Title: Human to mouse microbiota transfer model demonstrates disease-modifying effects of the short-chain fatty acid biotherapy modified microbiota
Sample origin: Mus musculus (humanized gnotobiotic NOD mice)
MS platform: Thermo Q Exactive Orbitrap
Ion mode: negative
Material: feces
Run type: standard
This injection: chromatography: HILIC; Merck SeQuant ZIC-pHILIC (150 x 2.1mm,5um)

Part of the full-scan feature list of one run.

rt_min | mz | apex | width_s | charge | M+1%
27.23 | 169.0617 | 4.5e4 | 15 | - | -
27.23 | 297.9172 | 4.4e4 | 7 | - | -
27.23 | 216.0889 | 3.6e4 | 6 | - | -
27.24 | 298.9136 | 1.6e5 | 13 | - | -
27.24 | 138.0672 | 1.5e5 | 13 | - | -
27.24 | 149.0468 | 1.4e5 | 18 | - | -
27.24 | 118.0410 | 1.4e5 | 22 | - | -
27.24 | 125.0719 | 1.4e5 | 13 | - | -
27.24 | 175.0624 | 1.3e5 | 18 | - | -
27.24 | 100.0403 | 1.1e5 | 16 | - | -
27.24 | 154.0621 | 1.1e5 | 11 | - | -
27.24 | 275.9351 | 9.7e4 | 11 | - | -
27.24 | 202.0733 | 7.7e4 | 11 | - | -
27.24 | 187.0623 | 7.1e4 | 15 | - | -
27.24 | 104.0254 | 7.1e4 | 11 | - | -
27.24 | 137.0719 | 6.7e4 | 11 | - | -
27.24 | 160.0628 | 5.7e4 | 5 | - | -
27.24 | 90.0097 | 5.7e4 | 12 | - | -
27.24 | 173.0467 | 5.7e4 | 12 | - | -
27.24 | 178.8150 | 5.2e4 | 6 | - | -
27.24 | 174.0671 | 4.6e4 | 5 | - | -
27.24 | 134.0470 | 4.5e4 | 18 | - | -
27.24 | 112.0515 | 4.3e4 | 10 | - | -
27.24 | 144.0567 | 4.2e4 | 6 | - | -
27.24 | 144.0665 | 4.2e4 | 7 | - | -
27.24 | 113.0607 | 4.1e4 | 7 | - | -
27.24 | 156.0667 | 4.1e4 | 15 | - | -
27.24 | 139.0070 | 3.8e4 | 6 | - | -
27.26 | 154.9597 | 1.6e5 | 18 | - | -
27.26 | 130.0409 | 1.6e5 | 19 | - | -
27.26 | 197.9579 | 1.1e5 | 10 | - | -
27.26 | 129.0556 | 9.5e4 | 47 | - | -
27.26 | 191.0198 | 6.4e4 | 10 | - | -
27.26 | 143.0826 | 5.6e4 | 17 | - | -
27.26 | 136.0767 | 5.1e4 | 15 | - | -
27.27 | 220.9362 | 1.1e5 | 18 | - | -
27.27 | 309.1221 | 7.7e4 | 9 | - | -
27.27 | 167.0825 | 5.1e4 | 5 | - | -
27.27 | 128.0716 | 4.5e4 | 12 | - | -
27.27 | 134.0723 | 4.1e4 | 9 | - | -
27.29 | 496.3045 | 7.2e4 | 6 | - | -
27.29 | 105.0000 | 6.6e4 | 16 | - | -
27.29 | 123.9463 | 5.9e4 | 10 | - | -
27.29 | 201.0780 | 4.0e4 | 7 | - | -
27.30 | 101.0607 | 1.4e5 | 34 | - | -
27.30 | 138.9876 | 1.1e5 | 12 | - | -
27.30 | 320.8954 | 7.8e4 | 8 | - | -
27.30 | 257.9247 | 5.6e4 | 7 | - | -
27.30 | 106.0447 | 5.3e4 | 7 | - | -
27.30 | 624.5179 | 5.3e4 | 5 | - | -
27.30 | 192.1027 | 4.7e4 | 4 | - | -
27.30 | 130.0509 | 4.0e4 | 43 | - | -
27.32 | 254.9190 | 7.1e4 | 15 | - | -
27.32 | 138.0559 | 4.0e4 | 18 | - | -
27.35 | 171.0671 | 1.0e5 | 21 | - | -
27.35 | 155.0826 | 7.7e4 | 19 | - | -
27.35 | 286.2152 | 6.7e4 | 9 | - | -
27.36 | 117.0556 | 5.9e4 | 17 | - | -
27.38 | 167.8366 | 1.1e5 | 7 | - | -
27.38 | 176.9360 | 9.0e4 | 18 | - | -
27.38 | 171.8313 | 7.6e4 | 12 | - | -
27.38 | 91.0399 | 7.4e4 | 8 | - | -
27.40 | 206.1547 | 1.4e5 | 35 | - | -
27.40 | 382.2063 | 1.4e5 | 26 | - | -
27.40 | 496.3277 | 1.2e5 | 18 | - | -
27.40 | 223.1341 | 1.2e5 | 24 | - | -
27.40 | 157.0515 | 1.1e5 | 14 | - | -
27.40 | 271.1666 | 1.1e5 | 17 | - | -
27.40 | 186.0782 | 9.0e4 | 6 | - | -
27.41 | 209.1548 | 1.3e5 | 23 | - | -
27.43 | 207.1391 | 1.6e5 | 22 | - | -
27.43 | 371.2183 | 1.6e5 | 46 | - | -
27.43 | 965.6629 | 1.5e5 | 28 | - | -
27.43 | 301.2386 | 1.5e5 | 25 | - | -
27.43 | 266.1514 | 1.1e5 | 27 | - | -
27.43 | 497.3334 | 9.9e4 | 12 | - | -
27.44 | 355.1876 | 1.6e5 | 17 | - | -
27.44 | 150.0018 | 1.2e5 | 20 | - | -
27.44 | 213.1605 | 1.0e5 | 9 | - | -
27.44 | 241.1921 | 9.3e4 | 19 | - | -
27.44 | 140.0717 | 8.6e4 | 31 | - | -
27.46 | 391.2962 | 1.4e5 | 22 | - | -
27.46 | 235.1330 | 1.4e5 | 17 | - | -
27.46 | 171.1026 | 1.3e5 | 12 | - | -
27.46 | 87.0450 | 1.3e5 | 31 | - | -
27.46 | 290.1762 | 1.1e5 | 14 | - | -
27.47 | 253.2173 | 1.5e5 | 29 | - | -
27.47 | 251.1648 | 1.0e5 | 17 | - | -
27.47 | 488.8766 | 9.7e4 | 17 | - | -
27.49 | 212.0750 | 1.6e5 | 17 | - | -
27.49 | 339.1997 | 1.5e5 | 20 | - | -
27.49 | 255.1966 | 1.4e5 | 19 | - | -
27.49 | 170.1185 | 1.2e5 | 15 | - | -
27.49 | 783.4597 | 1.2e5 | 41 | - | -
27.49 | 451.3940 | 1.2e5 | 14 | - | -
27.50 | 715.4707 | 1.7e5 | 33 | - | -
27.50 | 238.1278 | 1.3e5 | 28 | - | -
27.50 | 210.1497 | 1.0e5 | 16 | - | -
27.50 | 118.9419 | 7.4e4 | 13 | - | -
27.52 | 162.9026 | 7.2e4 | 6 | - | -
27.52 | 208.1706 | 7.0e4 | 10 | - | -
27.53 | 213.1860 | 1.7e5 | 37 | - | -
27.53 | 220.1348 | 1.4e5 | 22 | - | -
27.53 | 135.9450 | 1.2e5 | 19 | - | -
27.53 | 152.0716 | 7.5e4 | 18 | - | -
27.56 | 185.1057 | 1.6e5 | 29 | - | -
27.56 | 198.1863 | 1.3e5 | 19 | - | -
27.56 | 225.1841 | 1.2e5 | 5 | - | -
27.56 | 283.2474 | 9.9e4 | 12 | - | -
27.56 | 151.0400 | 9.4e4 | 14 | - | -
27.56 | 287.1614 | 9.2e4 | 43 | - | -
27.56 | 92.0654 | 6.7e4 | 17 | - | -
27.58 | 239.1400 | 1.3e5 | 41 | - | -
27.58 | 153.0376 | 1.2e5 | 6 | - | -
27.58 | 253.1444 | 1.2e5 | 27 | - | -
27.58 | 297.1531 | 1.1e5 | 21 | - | -
27.58 | 718.4869 | 9.2e4 | 6 | - | -
27.58 | 397.2259 | 9.1e4 | 12 | - | -
27.59 | 513.2882 | 1.1e5 | 23 | - | -
27.59 | 223.1816 | 1.1e5 | 20 | - | -
27.59 | 118.0088 | 8.6e4 | 17 | - | -
27.61 | 495.2920 | 1.6e5 | 74 | - | -
27.61 | 242.2208 | 7.6e4 | 29 | - | -
27.63 | 717.4821 | 1.6e5 | 38 | - | -
27.63 | 194.0822 | 7.5e4 | 15 | - | -
27.64 | 227.1663 | 1.7e5 | 24 | - | -
27.64 | 353.2005 | 1.5e5 | 35 | - | -
27.66 | 227.1781 | 1.0e5 | 10 | - | -
27.66 | 497.3342 | 7.4e4 | 10 | - | -
27.66 | 513.8305 | 6.7e4 | 13 | - | -
27.67 | 229.2078 | 1.7e5 | 27 | - | -
27.67 | 255.2051 | 1.6e5 | 19 | - | -
27.67 | 100.9821 | 7.8e4 | 26 | - | -
27.67 | 361.2129 | 7.4e4 | 12 | - | -
27.67 | 94.9843 | 5.2e4 | 9 | - | -
27.69 | 283.2520 | 1.0e5 | 11 | - | -
27.69 | 265.1191 | 1.0e5 | 15 | - | -
27.69 | 185.1546 | 5.7e4 | 14 | - | -
27.69 | 122.0355 | 5.1e4 | 8 | - | -
27.70 | 178.0874 | 8.8e4 | 17 | - | -
27.70 | 151.0400 | 6.8e4 | 17 | - | -
27.70 | 134.0361 | 4.8e4 | 8 | - | -
27.72 | 159.0665 | 7.0e4 | 11 | - | -
27.73 | 232.0436 | 8.6e4 | 12 | - | -
27.73 | 152.0716 | 7.8e4 | 10 | - | -
27.73 | 143.0713 | 6.3e4 | 32 | - | -
27.75 | 171.0666 | 7.4e4 | 12 | - | -
27.75 | 145.0515 | 6.9e4 | 12 | - | -
27.75 | 789.5455 | 6.8e4 | 5 | - | -
27.75 | 784.4619 | 5.7e4 | 20 | - | -
27.75 | 136.0766 | 5.2e4 | 9 | - | -
27.76 | 125.0355 | 5.3e4 | 13 | - | -
27.76 | 120.0566 | 5.1e4 | 8 | - | -
27.76 | 100.9889 | 4.4e4 | 9 | - | -
27.78 | 107.0362 | 1.2e5 | 10 | - | -
27.78 | 496.3008 | 1.1e5 | 28 | - | -
27.78 | 163.0623 | 9.0e4 | 8 | - | -
27.78 | 148.0516 | 6.8e4 | 6 | - | -
27.78 | 163.1128 | 6.3e4 | 22 | - | -
27.78 | 111.0563 | 6.1e4 | 6 | - | -
27.78 | 846.4624 | 5.3e4 | 8 | - | -
27.78 | 99.0198 | 5.0e4 | 6 | - | -
27.78 | 123.0563 | 4.6e4 | 9 | - | -
27.78 | 441.2528 | 4.2e4 | 7 | - | -
27.79 | 481.3325 | 8.5e4 | 14 | - | -
27.82 | 517.2745 | 7.2e4 | 20 | - | -
27.82 | 397.2259 | 6.3e4 | 15 | - | -
27.84 | 158.9344 | 5.0e4 | 17 | - | -
27.87 | 101.9889 | 5.4e4 | 31 | - | -
27.87 | 94.9849 | 3.6e4 | 20 | - | -
27.89 | 128.0353 | 5.5e4 | 24 | - | -
27.89 | 255.1971 | 5.1e4 | 12 | - | -
27.89 | 232.0439 | 5.0e4 | 6 | - | -
27.89 | 473.2805 | 4.8e4 | 11 | - | -
27.90 | 180.9261 | 4.3e4 | 11 | - | -
27.92 | 225.1520 | 9.0e4 | 14 | - | -
27.93 | 118.9419 | 8.4e4 | 31 | - | -
27.93 | 143.0826 | 4.1e4 | 7 | - | -
27.93 | 119.0501 | 4.1e4 | 6 | - | -
27.95 | 903.6643 | 6.5e4 | 26 | - | -
27.95 | 164.0353 | 6.1e4 | 27 | - | -
27.96 | 283.2519 | 5.5e4 | 19 | - | -
27.96 | 225.1841 | 4.4e4 | 5 | - | -
27.98 | 200.9419 | 5.6e4 | 30 | - | -
27.98 | 170.0281 | 4.7e4 | 12 | - | -
27.98 | 136.0767 | 4.4e4 | 8 | - | -
27.99 | 248.0799 | 7.3e4 | 6 | - | -
27.99 | 120.0454 | 5.7e4 | 26 | - | -
27.99 | 139.0071 | 4.5e4 | 40 | - | -
27.99 | 224.9061 | 4.3e4 | 15 | - | -
28.01 | 100.0403 | 3.8e4 | 11 | - | -
28.02 | 268.9244 | 9.9e4 | 39 | - | -
28.02 | 163.0512 | 9.7e4 | 13 | - | -
28.02 | 597.3120 | 4.3e4 | 9 | - | -
28.04 | 845.4593 | 9.8e4 | 42 | - | -
28.04 | 506.8316 | 8.7e4 | 21 | - | -
28.06 | 451.2629 | 8.1e4 | 11 | - | -
28.06 | 105.9358 | 6.5e4 | 16 | - | -
28.06 | 356.9038 | 4.3e4 | 20 | - | -
28.07 | 440.8600 | 1.3e5 | 17 | - | -
28.07 | 350.8702 | 1.2e5 | 19 | - | -
28.07 | 328.8792 | 7.5e4 | 25 | - | -
28.07 | 513.2881 | 5.7e4 | 25 | - | -
28.07 | 513.8312 | 5.3e4 | 8 | - | -
28.07 | 225.1245 | 4.5e4 | 37 | - | -
28.07 | 255.2835 | 4.3e4 | 11 | - | -
28.09 | 121.0406 | 1.1e5 | 5 | - | -
28.09 | 98.0246 | 1.1e5 | 6 | - | -
28.09 | 99.0199 | 8.7e4 | 15 | - | -
28.09 | 117.0194 | 6.6e4 | 18 | - | -
28.09 | 243.1965 | 5.8e4 | 19 | - | -
28.09 | 394.8511 | 5.1e4 | 16 | - | -
28.09 | 113.0356 | 4.9e4 | 9 | - | -
28.10 | 262.9072 | 6.7e4 | 19 | - | -
28.10 | 145.9786 | 4.1e4 | 10 | - | -
28.10 | 805.4392 | 4.0e4 | 9 | - | -
28.10 | 261.1503 | 3.5e4 | 7 | - | -
28.12 | 294.1349 | 7.4e4 | 45 | - | -
28.12 | 132.8677 | 6.7e4 | 38 | - | -
28.12 | 286.0787 | 6.1e4 | 38 | - | -
28.12 | 214.8327 | 5.2e4 | 6 | - | -
28.12 | 207.1391 | 5.1e4 | 16 | - | -
28.12 | 484.8493 | 4.8e4 | 15 | - | -
28.13 | 225.1494 | 7.0e4 | 22 | - | -
28.13 | 151.0400 | 5.6e4 | 36 | - | -
28.13 | 100.9889 | 4.7e4 | 17 | - | -
28.15 | 846.4606 | 4.4e4 | 11 | - | -
28.15 | 397.2256 | 3.8e4 | 14 | - | -
28.16 | 127.8972 | 1.0e5 | 13 | - | -
28.16 | 182.0095 | 7.1e4 | 17 | - | -
28.16 | 255.2055 | 6.9e4 | 13 | - | -
28.16 | 185.1546 | 6.8e4 | 37 | - | -
28.16 | 271.0612 | 6.7e4 | 21 | - | -
28.18 | 142.9172 | 1.1e5 | 7 | - | -
28.18 | 140.9192 | 8.1e4 | 7 | - | -
28.18 | 255.1883 | 6.0e4 | 10 | - | -
28.18 | 220.1355 | 4.8e4 | 23 | - | -
28.18 | 144.9814 | 4.6e4 | 20 | - | -
28.18 | 212.0752 | 4.4e4 | 13 | - | -
28.18 | 759.4196 | 4.3e4 | 8 | - | -
28.18 | 92.0655 | 3.9e4 | 26 | - | -
28.18 | 124.0015 | 3.9e4 | 19 | - | -
28.20 | 249.1496 | 5.1e4 | 33 | - | -
28.21 | 309.1223 | 6.9e4 | 50 | - | -
28.21 | 172.9701 | 4.0e4 | 17 | - | -
28.23 | 451.3938 | 6.7e4 | 12 | - | -
28.23 | 716.4725 | 6.5e4 | 20 | - | -
28.23 | 124.0515 | 6.5e4 | 14 | - | -
28.23 | 172.9579 | 3.8e4 | 14 | - | -
28.23 | 739.5498 | 3.2e4 | 9 | - | -
28.24 | 538.2907 | 1.5e5 | 43 | - | -
28.24 | 517.2744 | 7.0e4 | 6 | - | -
28.24 | 743.5041 | 6.1e4 | 17 | - | -
28.24 | 784.4622 | 5.7e4 | 22 | - | -
28.24 | 721.4611 | 4.4e4 | 10 | - | -
28.24 | 118.0410 | 3.1e4 | 11 | - | -
28.26 | 120.3243 | 3.6e4 | 21 | - | -
28.26 | 120.3206 | 2.9e4 | 6 | - | -
28.27 | 131.0359 | 9.0e4 | 6 | - | -
28.27 | 145.0516 | 8.4e4 | 19 | - | -
28.27 | 120.0566 | 6.3e4 | 17 | - | -
28.27 | 148.0516 | 6.2e4 | 7 | - | -
28.27 | 133.0518 | 5.7e4 | 9 | - | -
28.27 | 121.0406 | 4.9e4 | 7 | - | -
28.27 | 122.0246 | 4.5e4 | 6 | - | -
28.29 | 145.1233 | 4.9e4 | 26 | - | -
28.29 | 382.2064 | 4.4e4 | 15 | - | -
28.30 | 225.1520 | 5.1e4 | 30 | - | -
28.30 | 170.1186 | 3.6e4 | 27 | - | -
28.32 | 287.1614 | 4.3e4 | 19 | - | -
28.32 | 91.0400 | 3.1e4 | 13 | - | -
28.33 | 517.3325 | 1.2e5 | 23 | - | -
28.33 | 98.0247 | 6.3e4 | 19 | - | -
28.33 | 170.9969 | 4.4e4 | 5 | - | -
28.33 | 134.0472 | 3.6e4 | 24 | - | -
28.35 | 134.8653 | 6.9e4 | 39 | - | -
28.35 | 289.1598 | 6.0e4 | 33 | - | -
28.35 | 166.9836 | 5.2e4 | 29 | - | -
28.35 | 118.0090 | 4.5e4 | 6 | - | -
28.35 | 136.0767 | 4.2e4 | 31 | - | -
28.35 | 118.9420 | 3.6e4 | 7 | - | -
28.35 | 165.0406 | 3.0e4 | 7 | - | -
28.37 | 738.5117 | 7.0e4 | 26 | - | -
28.37 | 105.9358 | 4.0e4 | 49 | - | -
28.37 | 789.5461 | 3.1e4 | 11 | - | -
28.37 | 356.9035 | 3.1e4 | 8 | - | -
28.38 | 763.4763 | 6.0e4 | 13 | - | -
28.38 | 286.1774 | 5.8e4 | 19 | - | -
28.38 | 242.2209 | 4.9e4 | 4 | - | -
28.38 | 172.9703 | 3.9e4 | 9 | - | -
28.38 | 597.3118 | 3.3e4 | 18 | - | -
28.38 | 274.1813 | 3.2e4 | 24 | - | -
28.40 | 846.4590 | 6.6e4 | 14 | - | -
28.40 | 182.0094 | 4.1e4 | 16 | - | -
28.40 | 757.4215 | 3.7e4 | 21 | - | -
28.40 | 451.2785 | 3.5e4 | 7 | - | -
28.40 | 130.0872 | 3.3e4 | 23 | - | -
28.41 | 93.0345 | 1.7e5 | 19 | - | -
28.41 | 451.3938 | 5.3e4 | 19 | - | -
28.41 | 212.0752 | 4.1e4 | 20 | - | -
28.41 | 293.1939 | 3.9e4 | 18 | - | -
28.41 | 444.1983 | 3.6e4 | 11 | - | -
28.41 | 673.4797 | 3.4e4 | 7 | - | -
28.41 | 206.1634 | 3.3e4 | 19 | - | -
28.41 | 256.2505 | 3.3e4 | 14 | - | -
28.43 | 297.1529 | 3.8e4 | 14 | - | -
28.43 | 235.1325 | 3.5e4 | 9 | - | -
28.43 | 209.1547 | 3.1e4 | 11 | - | -
28.44 | 91.0220 | 1.2e5 | 39 | - | -
28.44 | 534.2559 | 1.2e5 | 15 | - | -
28.44 | 255.2053 | 5.8e4 | 17 | - | -
28.44 | 251.1483 | 4.1e4 | 21 | - | -
28.44 | 397.2260 | 3.8e4 | 14 | - | -
28.44 | 136.0403 | 3.4e4 | 13 | - | -
28.44 | 580.2795 | 3.3e4 | 11 | - | -
28.46 | 164.8999 | 4.6e4 | 9 | - | -
28.46 | 163.1129 | 3.1e4 | 39 | - | -
28.46 | 311.1188 | 2.9e4 | 13 | - | -
28.47 | 127.9481 | 4.2e4 | 13 | - | -
28.47 | 823.4788 | 3.4e4 | 15 | - | -
28.49 | 110.0359 | 7.4e4 | 6 | - | -
28.49 | 170.9969 | 3.5e4 | 17 | - | -
28.50 | 164.0353 | 5.2e4 | 28 | - | -
28.50 | 87.0086 | 3.7e4 | 8 | - | -
28.50 | 272.0185 | 3.2e4 | 35 | - | -
28.54 | 127.0764 | 4.0e4 | 11 | - | -
28.54 | 120.0454 | 3.5e4 | 18 | - | -
28.55 | 496.2993 | 4.3e4 | 12 | - | -
28.55 | 242.2207 | 3.0e4 | 10 | - | -
28.57 | 91.0399 | 3.0e4 | 27 | - | -
28.58 | 701.5106 | 3.7e4 | 32 | - | -
28.60 | 789.5457 | 3.4e4 | 10 | - | -
28.60 | 122.9466 | 3.4e4 | 37 | - | -
28.60 | 255.1971 | 3.3e4 | 7 | - | -
28.61 | 160.9113 | 3.4e4 | 5 | - | -
28.63 | 123.9886 | 8.5e4 | 69 | - | -
28.66 | 226.1813 | 4.2e4 | 21 | - | -
28.66 | 759.4208 | 2.9e4 | 4 | - | -
28.66 | 193.0505 | 2.9e4 | 7 | - | -
28.69 | 673.4798 | 3.1e4 | 36 | - | -
28.81 | 169.9287 | 9.9e4 | 76 | - | -
28.82 | 228.9114 | 3.5e4 | 74 | - | -
28.98 | 247.9376 | 5.6e4 | 102 | - | -
28.98 | 251.0316 | 4.0e4 | 63 | - | -
29.02 | 186.9585 | 4.3e4 | 55 | - | -
29.03 | 292.9225 | 5.2e4 | 63 | - | -
29.05 | 291.9275 | 5.9e4 | 140 | - | -
29.05 | 94.9927 | 5.1e4 | 7 | - | -
29.07 | 252.9302 | 6.3e4 | 65 | - | -
29.07 | 223.9190 | 4.4e4 | 123 | - | -
29.07 | 464.8587 | 3.1e4 | 38 | - | -
29.12 | 358.8941 | 5.3e4 | 52 | - | -
29.13 | 273.0762 | 3.1e4 | 68 | - | -
29.15 | 356.9962 | 4.1e4 | 68 | - | -
29.16 | 206.9292 | 3.0e4 | 79 | - | -
29.18 | 133.0519 | 4.3e4 | 16 | - | -
29.21 | 94.9928 | 5.0e4 | 24 | - | -
29.26 | 398.8872 | 3.1e4 | 59 | - | -
29.28 | 396.9884 | 3.0e4 | 82 | - | -
29.28 | 149.0178 | 3.0e4 | 19 | - | -
29.34 | 98.9490 | 6.6e4 | 25 | - | -
29.36 | 100.9460 | 3.0e4 | 25 | - | -
29.39 | 132.0566 | 8.2e4 | 22 | - | -
29.39 | 145.0517 | 6.3e4 | 22 | - | -
29.39 | 163.0623 | 5.8e4 | 13 | - | -
29.39 | 120.0566 | 5.4e4 | 16 | - | -
29.39 | 130.0410 | 3.9e4 | 12 | - | -
29.39 | 133.0519 | 3.8e4 | 21 | - | -
29.41 | 107.0362 | 1.2e5 | 11 | - | -
29.41 | 136.0516 | 6.7e4 | 11 | - | -
29.41 | 111.0563 | 5.1e4 | 24 | - | -
29.41 | 148.0516 | 4.3e4 | 19 | - | -
29.41 | 122.0361 | 3.5e4 | 10 | - | -
29.41 | 186.0783 | 3.5e4 | 8 | - | -
29.41 | 105.0457 | 2.9e4 | 7 | - | -
29.42 | 138.0672 | 3.6e4 | 12 | - | -
29.72 | 119.9469 | 3.6e4 | 104 | - | -
30.11 | 132.0566 | 1.4e5 | 4 | - | -
30.11 | 145.0518 | 1.2e5 | 4 | - | -
30.11 | 130.0410 | 1.0e5 | 4 | - | -
30.11 | 120.0567 | 9.2e4 | 4 | - | -
30.11 | 131.0360 | 9.1e4 | 4 | - | -
30.11 | 163.0624 | 8.4e4 | 4 | - | -
30.11 | 148.0516 | 7.8e4 | 4 | - | -
30.11 | 121.0518 | 6.4e4 | 4 | - | -
30.11 | 150.0672 | 6.2e4 | 4 | - | -
30.11 | 147.0675 | 6.2e4 | 5 | - | -
30.11 | 122.0360 | 5.9e4 | 4 | - | -
30.11 | 118.0410 | 4.9e4 | 7 | - | -
30.11 | 133.0518 | 4.5e4 | 5 | - | -
30.11 | 162.0673 | 4.0e4 | 5 | - | -
30.11 | 144.0566 | 3.1e4 | 12 | - | -
30.11 | 173.0828 | 3.0e4 | 12 | - | -
30.77 | 121.0519 | 8.3e4 | 6 | - | -
30.77 | 125.0355 | 4.8e4 | 8 | - | -
30.77 | 138.0309 | 3.0e4 | 21 | - | -
30.77 | 107.0250 | 2.9e4 | 4 | - | -
31.06 | 138.0672 | 4.5e4 | 6 | - | -
31.47 | 121.0519 | 8.8e4 | 6 | - | -
31.53 | 156.9519 | 2.9e4 | 20 | - | -
